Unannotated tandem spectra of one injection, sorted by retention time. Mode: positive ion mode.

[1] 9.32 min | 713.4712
Strong, > 20 %: 713.4730
Weak, ≤ 20 %: 115.0758 117.0900 175.1310 233.1742 387.2321 389.2494 445.2778 447.2945 505.3334 563.3709 679.4662 690.4664 711.4312

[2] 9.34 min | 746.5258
Strong, > 20 %: 117.0901 157.1024 175.1316 186.1241 233.1729 313.1985 331.2056 389.2503 447.2932 505.3315 563.3744 621.4135 679.4554 737.4986

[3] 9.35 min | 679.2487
Strong, > 20 %: 337.1036 365.1360 366.1393
Weak, ≤ 20 %: 338.1044 367.1438 677.4558

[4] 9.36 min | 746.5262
Strong, > 20 %: 117.0909 157.1030 157.1199 175.1329 186.1223 233.1727 331.2079 389.2507 447.2905 505.3338 563.3748 621.4160 679.4587 737.5018

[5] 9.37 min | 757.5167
Strong, > 20 %: 757.5160
Weak, ≤ 20 %: 117.0912 157.1046 175.1324 186.1234 233.1732 389.2491 447.2919 505.3373 563.3774 621.4200 679.4608 737.5012 755.4552

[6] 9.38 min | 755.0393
Strong, > 20 %: 117.0907 175.1331 215.1438 331.2080 389.2511 447.2922 448.2988 505.3331 506.3359 563.3732 621.4170 622.4210 679.4616 737.5035

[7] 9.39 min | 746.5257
Strong, > 20 %: 115.0754 117.0907 157.1020 175.1326 233.1736 313.1980 331.2084 389.2501 447.2915 505.3332 563.3752 621.4162 679.4572 737.5005

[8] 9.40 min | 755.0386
Strong, > 20 %: 117.0893 157.0999 175.1322 186.1234 233.1740 331.2098 389.2518 447.2903 505.3317 506.3376 563.3785 621.4144 679.4628 737.5023

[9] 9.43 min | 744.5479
Strong, > 20 %: 115.0745 117.0909 157.1039 175.1319 313.1958 387.2339 389.2499 445.2775 447.2917 505.3348 563.3766 621.4139 679.4586 737.5004

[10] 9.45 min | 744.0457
Strong, > 20 %: 115.0750 117.0905 175.1320 387.2359 389.2502 445.2776 447.2909 503.3218 505.3336 563.3760 621.4185 679.4609 737.5007 742.4932

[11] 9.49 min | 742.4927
Strong, > 20 %: 742.4936
Weak, ≤ 20 %: 115.0744 117.0893 157.1226 175.1317 387.2326 389.2535 445.2745 447.2927 503.3175 505.3330 563.3793 621.4173 679.4597

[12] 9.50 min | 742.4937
Strong, > 20 %: 742.4944
Weak, ≤ 20 %: 115.0760 117.0906 175.1314 389.2515 445.2792 447.2948 505.3387 563.3715 619.4045 621.4171 679.4587 719.4886 737.5085

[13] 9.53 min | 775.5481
Strong, > 20 %: 115.0745 117.0901 157.1219 175.1322 186.1244 233.1718 389.2499 447.2906 505.3327 563.3766 621.4177 622.4231 679.4580 737.4969

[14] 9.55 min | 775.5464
Strong, > 20 %: 115.0748 117.0906 157.1025 175.1322 186.1228 313.1985 331.2078 389.2501 447.2914 505.3335 563.3766 621.4193 679.4586 737.5032

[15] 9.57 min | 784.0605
Strong, > 20 %: 99.0816 117.0915 157.1025 175.1312 186.1237 389.2473 445.2795 447.2942 505.3356 563.3759 621.4214 622.4194 679.4595 737.4969

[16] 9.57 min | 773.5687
Strong, > 20 %: 115.0752 117.0901 157.1039 157.1195 175.1320 186.1238 331.2096 389.2505 447.2931 505.3338 563.3760 621.4163 679.4573 737.4992

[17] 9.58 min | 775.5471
Strong, > 20 %: 115.0754 117.0908 157.1047 157.1198 175.1323 186.1238 233.1732 389.2499 447.2910 505.3343 563.3752 621.4173 679.4594 737.4999

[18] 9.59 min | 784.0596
Strong, > 20 %: 117.0910 157.1211 175.1318 186.1234 215.1424 233.1757 313.1985 389.2477 447.2946 505.3310 563.3737 621.4226 679.4583 737.5010

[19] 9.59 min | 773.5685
Strong, > 20 %: 115.0750 117.0907 157.1199 175.1326 186.1228 233.1737 313.1986 389.2487 447.2920 505.3336 563.3748 621.4160 679.4584 737.4982

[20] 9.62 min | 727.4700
Strong, > 20 %: 725.4911 725.8310 727.4689
Weak, ≤ 20 %: 108.0897 117.0901 175.1308 233.1724 417.2489 704.4817 704.9639 705.4856

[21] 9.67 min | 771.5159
Strong, > 20 %: 115.0753 117.0906 447.2928 505.3332 621.4180 771.5155
Weak, ≤ 20 %: 175.1330 331.2100 389.2489 445.2783 503.3201 563.3772 679.4609 737.4935

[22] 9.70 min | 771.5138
Strong, > 20 %: 771.5149
Weak, ≤ 20 %: 115.0750 117.0895 175.1308 233.1751 387.2321 389.2464 447.2915 503.3152 505.3351 563.3755 621.4172 679.4639 737.5000

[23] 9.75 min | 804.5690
Strong, > 20 %: 115.0760 117.0910 157.1040 157.1198 175.1325 186.1231 233.1725 389.2508 447.2941 505.3357 563.3739 621.4188 679.4584 737.5029

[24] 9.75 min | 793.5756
Strong, > 20 %: 87.0450 99.0804 108.0855 115.0756 117.0907 137.1060 157.1229 166.1281 175.1315 233.1733
Weak, ≤ 20 %: 291.2160 309.2231 367.2690 425.3116

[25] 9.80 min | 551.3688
Strong, > 20 %: 551.3682
Weak, ≤ 20 %: 174.0724 175.0671 203.0910 207.0103 209.0326 232.1114 233.1089 249.0602 307.0997 447.2955 493.9866 549.3582 549.6979

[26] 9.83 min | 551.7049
Strong, > 20 %: 551.7073
Weak, ≤ 20 %: 174.0708 175.0645 207.0158 209.0306 247.0443 249.0604 251.0498 261.1366 307.0941 389.2515 505.3397 549.3636 549.6974

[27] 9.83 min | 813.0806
Strong, > 20 %: 117.0901 175.1336 186.1240 337.1095 389.2566 447.2887 505.3340 563.3762 564.3848 621.4152 679.4633 737.5073 738.5112 795.5408

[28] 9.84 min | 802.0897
Strong, > 20 %: 115.0745 117.0903 175.1324 186.1223 233.1739 389.2489 447.2933 505.3330 563.3781 621.4177 679.4563 737.5013 795.5447 800.5361

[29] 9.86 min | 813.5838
Strong, > 20 %: 117.0898 157.1075 175.1315 186.1229 337.1066 389.2492 447.2911 505.3399 563.3742 679.4567 737.5047 738.5012 795.5403 796.5400

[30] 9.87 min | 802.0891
Strong, > 20 %: 117.0912 175.1329 389.2483 447.2892 505.3345 563.3765 621.4174 679.4573 800.5355
Weak, ≤ 20 %: 115.0743 186.1220 503.3185 737.5057 795.5459

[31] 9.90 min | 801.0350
Strong, > 20 %: 117.0905 175.1332 389.2503 447.2936 563.3762 801.0386
Weak, ≤ 20 %: 233.1742 505.3361 621.4184 679.4667 737.4992 744.8419 745.1724 745.5127

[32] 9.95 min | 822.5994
Strong, > 20 %: 87.0450 99.0807 108.0850 115.0750 117.0901 137.1066 157.1217 175.1316 233.1754
Weak, ≤ 20 %: 79.0664 158.1271 166.1261 195.1469 425.3078

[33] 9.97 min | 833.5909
Strong, > 20 %: 115.0736 117.0911 157.1023 175.1320 186.1239 233.1738 389.2507 447.2915 505.3366 563.3751 621.4172 679.4585 737.5063 795.5457

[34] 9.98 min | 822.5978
Strong, > 20 %: 87.0442 99.0805 108.0859 115.0746 117.0905 137.1071 157.1210 166.1281 175.1321 233.1742 291.2164
Weak, ≤ 20 %: 204.1543 309.2258 425.3149

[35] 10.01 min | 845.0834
Strong, > 20 %: 845.0815
Weak, ≤ 20 %: 117.0923 157.1064 175.1341 186.1242 389.2505 447.2929 505.3331 563.3730 621.4168 679.4606 737.5093 795.5402 843.5710

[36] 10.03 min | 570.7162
Strong, > 20 %: 570.7168
Weak, ≤ 20 %: 174.0717 203.0911 232.1125 233.1139 247.0490 249.0622 261.1332 337.1078 365.1355 423.1895 467.3096 505.3316 563.3695

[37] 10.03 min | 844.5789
Strong, > 20 %: 844.5797
Weak, ≤ 20 %: 117.0908 157.1064 175.1316 186.1251 215.1435 389.2512 447.2928 505.3302 563.3774 621.4144 679.4522 737.5048 796.5364

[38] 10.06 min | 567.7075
Strong, > 20 %: 155.0789 174.0725 203.0895 204.0905 232.1127 233.1099 261.1313 262.1292 282.2765 310.3070 327.3337 389.2482 481.2295 505.3340

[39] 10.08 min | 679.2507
Strong, > 20 %: 337.1019 365.1344 366.1414
Weak, ≤ 20 %: 338.1057 367.1470 677.4058

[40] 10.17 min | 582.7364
Strong, > 20 %: 117.0919 175.1318 313.1982 351.2253 380.2446 389.2515 409.2661 438.2863 447.2961 467.3111 496.3280 505.3300 558.0164
Weak, ≤ 20 %: 409.7694

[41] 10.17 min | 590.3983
Strong, > 20 %: 590.3983
Weak, ≤ 20 %: 174.0713 203.0889 232.1143 233.1102 249.0619 313.1999 389.2566 447.2899 481.2224 505.3381 559.0192 563.3727 587.7210

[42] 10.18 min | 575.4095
Strong, > 20 %: 87.0449 99.0805 108.0861 115.0748 117.0905 157.1211 175.1329 233.1734 331.2077 389.2492 447.2929 505.3298 563.3738 575.4137

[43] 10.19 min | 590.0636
Strong, > 20 %: 590.0646
Weak, ≤ 20 %: 155.0800 174.0718 203.0922 204.0911 232.1131 233.1097 290.1557 389.2482 447.2907 505.3344 559.0212 563.3651 588.0532

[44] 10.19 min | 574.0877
Strong, > 20 %: 87.0450 99.0803 108.0856 115.0748 117.0913 137.1065 157.1228 175.1323 233.1757 389.2498 447.2928 505.3336 563.3753 572.0295

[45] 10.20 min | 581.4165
Strong, > 20 %: 117.0912 313.1974 331.2071 380.2450 389.2506 409.2665 409.7678 438.2860 447.2915 467.3106 496.3295 505.3363 558.0181 579.3511

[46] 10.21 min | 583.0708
Strong, > 20 %: 117.0900 175.1311 331.2089 371.2424 380.2428 389.2510 409.2658 438.2872 447.2921 467.3066 496.3295 505.3333 558.0186 563.3783

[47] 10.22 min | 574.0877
Strong, > 20 %: 87.0446 99.0808 108.0860 115.0753 117.0910 137.1054 157.1214 175.1320 233.1733 389.2511 447.2944 505.3342 563.3757 572.0304

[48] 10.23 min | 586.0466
Strong, > 20 %: 117.0916 351.2226 380.2435 389.2529 409.2662 438.2883 447.2928 467.3064 467.8133 496.3271 496.8306 505.3312 558.0150 586.0430

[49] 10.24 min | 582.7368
Strong, > 20 %: 117.0922 351.2242 351.7275 371.2432 380.2445 389.2521 409.2680 409.7661 438.2868 438.7887 447.2922 467.3090 505.3329 558.0168

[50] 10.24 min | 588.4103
Strong, > 20 %: 174.0727 558.0146 586.0472
Weak, ≤ 20 %: 155.0789 203.0893 232.1120 261.1327 262.1310 389.2493 447.2976 455.9835 475.9987 505.3272 559.0179

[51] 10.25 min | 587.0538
Strong, > 20 %: 558.0148
Weak, ≤ 20 %: 155.0758 174.0691 175.0677 203.0932 232.1134 261.1315 380.2440 389.2524 447.2893 455.9886 475.9904 505.3421 559.0232

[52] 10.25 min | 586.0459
Strong, > 20 %: 117.0909 174.0723 371.2404 380.2441 389.2501 409.2646 438.2876 447.2933 467.3079 467.8053 496.3230 505.3336 558.0150 586.0501

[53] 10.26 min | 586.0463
Strong, > 20 %: 117.0912 380.2470 389.2496 409.2692 438.2875 447.2930 467.3005 496.3303 505.3322 558.0180 586.0454
Weak, ≤ 20 %: 174.0707 409.7695 438.7897

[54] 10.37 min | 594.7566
Strong, > 20 %: 87.0454 99.0802 108.0858 115.0752 117.0908 137.1053 157.1219 175.1315 233.1730 331.2046 389.2501 447.2922 505.3352 563.3771

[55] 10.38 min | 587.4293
Strong, > 20 %: 87.0435 99.0808 108.0857 115.0750 117.0905 157.1225 175.1310 233.1733 558.0149
Weak, ≤ 20 %: 79.0654 137.1065 455.9850 475.9896 559.0178

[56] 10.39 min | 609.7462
Strong, > 20 %: 609.7459
Weak, ≤ 20 %: 174.0727 203.0926 204.0916 232.1111 249.0594 389.2518 409.2656 447.2895 467.3089 505.3329 525.3514 563.3740 607.7300

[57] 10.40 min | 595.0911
Strong, > 20 %: 87.0448 99.0808 108.0858 115.0749 117.0904 137.1067 157.1212 175.1326 233.1732 331.2105 389.2498 447.2928 505.3357 563.3746

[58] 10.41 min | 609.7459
Strong, > 20 %: 609.7454
Weak, ≤ 20 %: 117.0913 174.0718 203.0941 204.0885 232.1145 233.1088 389.2495 409.2688 447.2930 467.3111 496.3279 505.3374 563.3806

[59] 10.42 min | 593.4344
Strong, > 20 %: 87.0444 99.0808 108.0854 115.0749 117.0909 137.1061 157.1220 166.1262 175.1328 233.1741 389.2495 447.2924 505.3339 563.3768

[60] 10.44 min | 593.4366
Strong, > 20 %: 87.0449 99.0803 108.0860 115.0759 117.0905 137.1062 157.1217 166.1264 175.1321 233.1747 389.2509 447.2920 505.3339 563.3737

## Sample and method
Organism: Homo sapiens
MS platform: maXis
Preparation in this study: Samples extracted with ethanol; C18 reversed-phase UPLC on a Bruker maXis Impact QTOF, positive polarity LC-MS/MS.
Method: C18 RP-UPLC maXis Impact positive mode
Material: skin swab
Clinical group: healthy late preterm infant
